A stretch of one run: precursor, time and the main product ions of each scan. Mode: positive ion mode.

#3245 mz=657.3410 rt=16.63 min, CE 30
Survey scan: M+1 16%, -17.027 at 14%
57.0708	5
147.1169	2
337.0242	7
338.0262	7
339.0276	7
393.0871	7
394.0902	8
395.0920	7
396.0960	2
470.1218	4
471.1202	5
525.1810	5
526.1857	16
527.1874	33
528.1888	13
581.2347	5
582.2470	20
583.2495	100
584.2521	39
585.2568	6
637.3032	2
638.3081	2
639.3124	25
640.3163	15
641.3185	2

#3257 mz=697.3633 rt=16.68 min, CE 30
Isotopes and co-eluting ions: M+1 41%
57.0708	7
83.0499	2
147.1172	6
239.0467	5
337.0238	25
393.0866	27
394.0891	4
469.1177	10
470.1218	3
525.1810	54
526.1851	14
581.2434	100
582.2471	33
637.3061	17
638.3119	8

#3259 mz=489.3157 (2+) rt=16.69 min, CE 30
73.0293	11
75.5736	6
87.0450	7
89.0607	100
91.5889	14
91.5951	35
102.0682	9
124.0812	14
133.0863	83
167.7500	7
177.1128	29
177.6150	9
189.1498	7
419.1714	7
421.9872	9
583.4931	8
721.0436	9

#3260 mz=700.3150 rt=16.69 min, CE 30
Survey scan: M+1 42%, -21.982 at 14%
241.1554	2
527.1871	6
582.2536	4
583.2498	11
659.1749	5
659.2880	100
660.2926	32

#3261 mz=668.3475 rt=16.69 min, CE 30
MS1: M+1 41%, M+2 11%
337.0243	17
393.0865	10
469.1226	10
501.4980	11
525.1765	43
526.1827	10
552.2172	12
581.2429	100
582.2454	33
637.3012	29

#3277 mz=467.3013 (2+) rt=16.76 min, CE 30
73.0293	20
80.0554	11
85.3694	6
87.0452	9
88.7150	5
89.0606	100
91.5926	23
92.2880	7
94.2738	5
102.0681	21
125.2827	6
133.0862	74
137.5929	6
155.0994	7
177.1128	32
336.8035	6
426.8504	8
433.1499	6
768.1438	7
870.0740	7
931.4744	7

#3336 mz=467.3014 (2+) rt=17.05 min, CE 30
66.3898	6
73.0292	11
80.0551	10
87.0447	11
89.0606	100
91.5935	26
102.0678	14
122.9259	8
124.0813	13
133.0863	94
134.0894	7
177.1128	30
179.1146	9
183.4175	6
195.8451	6
249.4454	7
257.4094	8
283.1745	8
284.3907	9
304.3478	9
766.7545	10
850.9661	9

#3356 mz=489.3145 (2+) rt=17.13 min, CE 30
73.0293	8
75.0172	7
78.0553	8
80.0550	14
87.0448	9
89.0605	100
91.5916	17
101.1670	8
109.5670	8
133.0862	66
177.1120	28
304.8896	9
452.4791	9

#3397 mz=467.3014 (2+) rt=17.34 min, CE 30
73.0292	13
80.0551	12
87.0447	10
89.0606	100
91.5937	15
95.9771	5
101.8968	5
102.0682	15
122.9250	6
124.0804	8
125.4915	5
130.0938	5
131.0698	6
133.0862	73
135.2733	5
155.0997	9
177.1125	24
265.5385	5
283.1750	8
290.1000	6
325.2206	6
365.0784	6
368.3771	6
473.4415	6
625.0363	6
769.8392	7

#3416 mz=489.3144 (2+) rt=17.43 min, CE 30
68.9967	9
73.0284	12
80.0550	16
83.6222	9
87.0448	17
89.0606	100
91.5942	43
99.1625	11
101.8726	10
102.0679	16
114.6597	10
119.9024	10
124.0813	12
129.1307	9
133.0867	91
139.7937	10
169.8316	10
177.1127	28
199.1263	11
240.2450	12
252.4351	12
283.0167	11
395.9630	11
428.1651	12
512.6459	11

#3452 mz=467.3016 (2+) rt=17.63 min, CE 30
73.0290	13
78.7396	7
80.0553	6
81.7136	5
87.2949	5
89.0606	100
91.5929	13
102.0681	13
115.0546	5
122.9254	6
124.0816	7
133.0862	91
134.0902	9
147.5299	5
149.1174	7
151.8078	5
177.1123	30
192.8075	6
199.1245	6
207.2866	6
221.1395	7
366.7139	6
645.2887	7
717.2474	7

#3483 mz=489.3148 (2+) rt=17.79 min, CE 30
80.0556	11
87.0447	13
89.0605	100
91.5897	23
91.5957	15
133.0868	68
149.1162	8
152.7848	8
177.1126	36
295.8913	9
446.8988	8
668.5102	9
683.0552	9
736.9613	12
740.5303	9

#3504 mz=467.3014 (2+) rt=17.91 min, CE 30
65.8746	5
66.7204	6
73.0292	13
80.0555	6
87.0449	16
89.0605	100
91.5917	13
100.6113	6
102.0681	14
133.0864	88
134.0895	10
172.9277	6
177.1126	29
199.1250	8
210.7821	6
289.0034	6
321.0230	8
331.0466	6
473.2468	7
768.3476	7

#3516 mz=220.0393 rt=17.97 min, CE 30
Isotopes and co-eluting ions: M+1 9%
73.9107	35
87.0444	50
90.9479	35
101.0607	42
120.9348	35
136.9535	61
161.0967	50
179.0000	49
205.1595	100

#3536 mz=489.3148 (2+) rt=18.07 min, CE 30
87.0446	15
89.0605	100
91.5882	11
91.5934	40
96.1091	8
105.1585	9
108.5877	10
133.0863	65
149.1180	11
155.9174	9
174.9249	12
177.1120	26
177.4042	9
205.8661	9
288.8474	10
318.0071	10
432.5425	9
785.9801	11

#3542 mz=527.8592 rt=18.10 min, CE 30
58.0395	93
64.9917	98
69.0024	84
158.0569	91
178.0768	100
180.1722	93
301.7499	98
332.6645	94

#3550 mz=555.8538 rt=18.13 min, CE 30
53.0615	60
53.9316	77
331.0404	96
529.2703	100

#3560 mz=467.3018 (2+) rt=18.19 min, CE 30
73.0291	10
80.0550	12
87.0448	12
89.0606	100
90.0638	8
91.5892	8
91.5942	13
102.0677	10
122.9773	7
124.0808	7
131.0704	7
133.0863	79
134.0891	7
155.0992	8
170.9207	8
177.1125	39
221.1384	14
226.8587	7
374.8670	10
653.5089	9

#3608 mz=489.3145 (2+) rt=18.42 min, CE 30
73.0289	9
80.0551	7
87.0446	12
89.0606	100
91.5940	27
102.0681	12
103.9271	6
122.9249	9
133.0861	65
177.1131	22
698.4055	7

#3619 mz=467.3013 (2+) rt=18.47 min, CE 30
70.2939	5
73.0292	11
80.0549	7
87.0446	11
89.0606	100
91.5928	14
102.0682	12
111.7636	6
112.5881	6
122.9249	10
124.0809	12
133.0864	85
155.0999	17
160.5014	8
177.1126	27
320.4718	7
444.4734	7
487.1354	8

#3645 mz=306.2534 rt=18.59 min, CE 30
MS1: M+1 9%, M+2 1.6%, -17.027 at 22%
55.0550	2
69.0707	38
70.0741	17
71.0499	3
111.1175	100
112.1208	80
113.1240	8
199.1696	3
200.1731	7

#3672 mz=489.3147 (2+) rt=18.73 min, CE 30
73.0290	11
79.6191	8
81.5979	8
88.2966	8
89.0605	100
91.5929	40
102.0682	15
112.0794	9
114.2995	9
122.4304	9
122.9251	18
133.0864	71
177.1131	15
391.5543	10
576.6365	10
836.2933	11

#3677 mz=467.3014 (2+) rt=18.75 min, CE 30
73.0291	7
87.0447	10
89.0605	100
91.5903	7
102.0683	13
133.0863	68
153.3289	5
155.0990	8
177.1126	30
221.1396	8
283.1777	9
541.6231	8
639.1437	7

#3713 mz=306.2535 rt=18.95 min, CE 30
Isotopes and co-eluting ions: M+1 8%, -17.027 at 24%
55.0551	2
69.0707	39
70.0740	17
71.0499	3
111.1174	100
112.1208	84
113.1241	7
199.1698	4
200.1730	8

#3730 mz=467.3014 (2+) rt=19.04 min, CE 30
73.0291	10
76.2545	6
80.0553	11
87.0449	10
89.0606	100
91.5946	14
102.0678	11
107.0711	6
133.0863	90
151.5670	6
177.1122	33
209.1145	6
220.1729	6
221.1384	10
242.0493	6
362.9984	7
776.3698	6
893.9161	7

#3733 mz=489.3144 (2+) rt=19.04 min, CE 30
71.3201	7
73.0291	8
73.0499	7
80.0551	8
80.1574	6
87.0447	18
89.0605	100
91.5892	14
91.5950	24
94.4492	6
96.8298	7
102.0682	8
116.4347	7
122.4997	7
122.9248	9
124.0806	12
133.0862	73
152.2425	8
153.1453	6
155.0992	7
177.1128	30
247.0857	7
251.9327	7
364.8101	8
382.5651	7
683.4618	8

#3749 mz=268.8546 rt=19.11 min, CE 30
59.0582	22
122.9248	100
125.1172	24
133.1219	31
187.8224	30
203.0340	29
265.9037	27

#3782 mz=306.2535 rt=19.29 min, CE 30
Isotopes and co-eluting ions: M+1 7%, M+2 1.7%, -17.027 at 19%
69.0707	38
70.0741	16
71.0499	2
111.1175	100
112.1208	80
113.1241	9
199.1699	3
200.1731	7
201.1759	2

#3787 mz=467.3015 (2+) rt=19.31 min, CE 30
71.2030	6
73.0289	7
87.0449	12
89.0605	100
91.5905	15
102.0682	10
106.0781	6
124.0813	11
128.8182	7
133.0865	72
147.2892	6
175.0956	7
177.1125	28
182.6174	7
260.0851	6
368.3539	15
705.5167	8
766.3747	8

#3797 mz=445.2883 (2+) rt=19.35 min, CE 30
65.0609	7
68.4353	6
69.0708	12
73.0289	10
77.3454	7
80.4727	7
87.0446	13
89.0606	100
91.0582	16
91.5943	31
102.0683	11
109.4060	7
112.1401	7
124.0806	8
133.0862	74
142.7138	8
143.1803	8
177.1126	23
188.2014	8
203.1274	9
261.7033	8
263.7151	10
359.0277	14
361.5656	8

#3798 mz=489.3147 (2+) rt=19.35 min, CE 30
73.0292	11
80.0553	10
87.0446	12
89.0606	100
91.5897	20
91.5955	15
96.6320	7
108.2168	8
123.4072	9
124.0818	15
133.0862	90
177.1125	36
180.3217	9
181.3637	8
206.2231	8
360.4392	10

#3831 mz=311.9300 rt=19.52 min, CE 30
83.8947	21
91.0548	54
99.9752	23
116.1021	21
130.9889	23
185.7767	26
248.9009	100
251.0469	27
266.9106	51
290.9490	33
310.0227	22

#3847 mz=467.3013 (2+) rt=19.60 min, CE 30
65.6648	8
78.5871	8
87.0446	13
89.0606	100
91.5928	36
102.0680	18
124.0809	9
133.0864	95
141.6246	8
146.0943	10
156.7542	9
177.1132	24
254.5694	9
456.4814	9
632.2869	9

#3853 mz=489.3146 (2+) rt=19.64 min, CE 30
79.8385	9
80.0555	10
84.5736	8
87.0446	11
89.0606	100
91.5896	20
91.5955	18
92.9297	8
102.0685	14
113.1797	9
122.9252	9
133.0862	73
156.8021	9
157.9663	11
174.3657	9
177.1127	40
303.0955	10
334.1870	9
402.2891	11
646.2535	10
741.3572	10
741.8440	10

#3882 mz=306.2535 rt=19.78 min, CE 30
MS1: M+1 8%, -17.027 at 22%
55.0550	2
69.0707	39
70.0741	17
71.0499	3
111.1174	100
112.1207	86
113.1240	8
199.1691	4
200.1730	8
201.1757	2

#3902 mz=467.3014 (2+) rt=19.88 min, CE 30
73.0292	6
74.1406	6
80.0554	14
87.0447	15
89.0607	100
91.5940	28
102.0683	13
107.5653	6
131.9563	7
133.0864	88
134.0898	8
146.4151	7
149.1173	8
155.0997	12
164.1061	8
177.1126	29
257.9736	7
276.5027	7
280.1707	7
297.5302	7
337.0034	7
561.8952	9
763.4229	8
764.6685	9

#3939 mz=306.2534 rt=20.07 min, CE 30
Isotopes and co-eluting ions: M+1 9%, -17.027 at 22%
69.0707	40
70.0740	18
71.0500	3
111.1174	100
112.1207	83
113.1241	8
199.1699	3
200.1731	8

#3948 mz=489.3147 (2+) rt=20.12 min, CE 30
73.0290	8
80.0551	9
87.0446	12
88.0265	9
89.0606	93
91.5936	35
122.9249	9
133.0862	100
146.0936	10
147.7038	9
155.0994	9
177.1128	30
243.6502	9
263.1459	9
338.8016	16
339.8025	12
340.7986	40
430.7916	14
547.3567	10
598.4485	9
616.7533	9
711.4324	10
901.3076	10

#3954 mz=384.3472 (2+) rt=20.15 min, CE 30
64.5530	19
77.7441	16
83.0863	24
91.5914	68
112.7027	18
116.7487	20
119.5202	17
148.2668	21
188.5747	22
326.0804	22
338.3423	100
339.3446	34

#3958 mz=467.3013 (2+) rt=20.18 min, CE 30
73.0292	11
80.0553	15
87.0446	17
89.0606	100
91.5922	32
102.0684	9
113.0453	7
124.0812	10
130.9195	8
133.0864	95
134.0901	7
159.2828	7
177.1128	29
183.8696	8
199.1251	8
202.3620	7
230.4813	8
285.7983	8
335.8038	7
487.5039	8
491.7617	8

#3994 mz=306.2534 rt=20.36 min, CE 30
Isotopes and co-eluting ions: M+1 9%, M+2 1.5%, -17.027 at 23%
55.0550	2
69.0707	37
70.0741	16
71.0500	3
111.1175	100
112.1208	81
113.1240	8
199.1697	4
200.1731	7
201.1754	2

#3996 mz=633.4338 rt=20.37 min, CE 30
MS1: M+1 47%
110.0591	7
118.8404	7
163.2112	7
343.6851	8
492.7264	8
633.4351	100

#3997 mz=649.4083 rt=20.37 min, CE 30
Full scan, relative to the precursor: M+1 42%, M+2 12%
63.9376	71
146.8086	88
177.0542	82
206.8162	83
252.2596	86
424.2460	100
442.6835	83

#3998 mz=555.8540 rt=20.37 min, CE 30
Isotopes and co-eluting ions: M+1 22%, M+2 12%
84.9570	75
89.0601	92
91.0978	73
92.8908	71
123.1286	87
279.1142	93
434.7274	92
516.0616	100

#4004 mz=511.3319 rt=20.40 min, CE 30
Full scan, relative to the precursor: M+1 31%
55.9351	10
69.0809	7
77.9749	7
79.9595	9
89.0605	42
102.0683	13
120.8559	9
133.0864	27
150.1075	9
174.8409	9
256.0747	10
265.2892	10
378.2229	14
379.2220	10
391.2322	18
393.2470	43
408.2325	33
409.2379	10
411.2559	100
429.2729	12
453.3058	15

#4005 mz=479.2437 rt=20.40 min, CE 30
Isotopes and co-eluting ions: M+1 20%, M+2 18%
56.0246	37
63.9891	38
91.8850	47
194.1024	47
367.9735	46
377.9218	56
397.3183	67
415.3272	100
451.2449	75

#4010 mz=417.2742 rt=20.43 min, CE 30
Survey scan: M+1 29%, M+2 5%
57.5515	20
58.4055	20
64.5209	22
68.8169	21
71.7433	21
80.6729	27
91.5947	100
93.8343	25
119.0736	27
150.1036	25

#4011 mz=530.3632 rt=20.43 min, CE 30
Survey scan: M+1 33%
55.9354	13
71.9306	18
79.0133	14
127.8457	18
350.1539	21
408.2337	100
409.2352	37
411.2562	27
429.2731	20

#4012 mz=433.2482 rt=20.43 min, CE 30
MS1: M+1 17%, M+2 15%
53.0568	67
56.9701	74
89.0605	79
185.1560	83
301.7974	90
411.2498	100

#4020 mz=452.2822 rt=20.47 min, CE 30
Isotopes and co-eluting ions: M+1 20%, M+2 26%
57.0344	35
62.8928	11
75.0447	55
93.0555	100
96.9222	35
132.0455	30
233.1427	13
391.2287	17
411.2567	46
417.1604	15

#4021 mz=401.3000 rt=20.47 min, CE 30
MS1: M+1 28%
50.9138	5
85.9744	7
89.0603	20
96.0572	6
133.0858	15
155.0999	8
350.8298	9
401.3009	100

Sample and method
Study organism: Reticulitermes speratus
MS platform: Q Exactive
Sample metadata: isolate: KF_MT548; tissue: King food; organism: Reticulitermes speratus
Accession: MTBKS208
